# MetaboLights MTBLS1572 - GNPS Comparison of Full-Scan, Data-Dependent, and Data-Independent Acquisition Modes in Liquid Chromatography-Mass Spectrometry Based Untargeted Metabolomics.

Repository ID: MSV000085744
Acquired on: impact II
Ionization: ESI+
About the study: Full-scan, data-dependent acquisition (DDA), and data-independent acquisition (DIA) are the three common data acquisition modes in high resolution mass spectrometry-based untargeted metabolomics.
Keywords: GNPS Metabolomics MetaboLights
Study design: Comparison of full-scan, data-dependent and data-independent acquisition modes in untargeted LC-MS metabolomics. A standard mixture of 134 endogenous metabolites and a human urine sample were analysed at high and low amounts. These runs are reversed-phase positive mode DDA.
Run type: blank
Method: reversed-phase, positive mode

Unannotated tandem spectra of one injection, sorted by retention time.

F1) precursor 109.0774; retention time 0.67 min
strong (>30%): 55.934 72.938 87.004 96.010 99.948
medium (5-30%): 56.965 57.934 77.999 90.948 97.009

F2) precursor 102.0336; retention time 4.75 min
strong (>30%): 56.965 79.019 88.023 97.029
medium (5-30%): 70.013

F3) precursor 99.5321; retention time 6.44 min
strong (>30%): 56.965 79.018 88.023 97.028
medium (5-30%): 55.934 87.004 96.009

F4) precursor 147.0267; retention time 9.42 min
strong (>30%): 106.005 122.020 124.015
medium (5-30%): 60.987 62.982 78.997 80.993 99.003 100.999 104.010

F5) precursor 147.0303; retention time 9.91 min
strong (>30%): 80.993 99.004 124.015
medium (5-30%): 60.987 62.982 82.989 97.008 100.999 106.004 122.020

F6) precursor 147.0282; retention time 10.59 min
strong (>30%): 80.993 99.003 106.005 124.015
medium (5-30%): 60.986 62.982 64.978 78.997 100.999 122.019

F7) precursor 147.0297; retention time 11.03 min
strong (>30%): 99.004 106.005 124.015
medium (5-30%): 60.986 62.982 78.997 80.993 100.999 104.009 122.019

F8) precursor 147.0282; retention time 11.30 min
strong (>30%): 106.005 124.015
medium (5-30%): 60.987 62.982 78.997 80.993 82.989 99.004 100.999 122.020

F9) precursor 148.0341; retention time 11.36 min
strong (>30%): 106.005 124.015
medium (5-30%): 60.986 62.982 64.978 78.997 80.993 82.988 99.004 100.999

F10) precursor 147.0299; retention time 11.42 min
strong (>30%): 80.993 106.005 124.015
medium (5-30%): 60.987 62.982 78.997 82.989 99.003 100.999 122.020

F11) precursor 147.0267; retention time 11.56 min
strong (>30%): 80.993 99.004 106.004 124.015
medium (5-30%): 60.987 62.983 78.998 82.988 100.999 122.020

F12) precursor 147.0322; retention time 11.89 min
strong (>30%): 80.993 100.999 106.005 124.015
medium (5-30%): 60.987 62.982 78.997 82.989 99.004 122.019
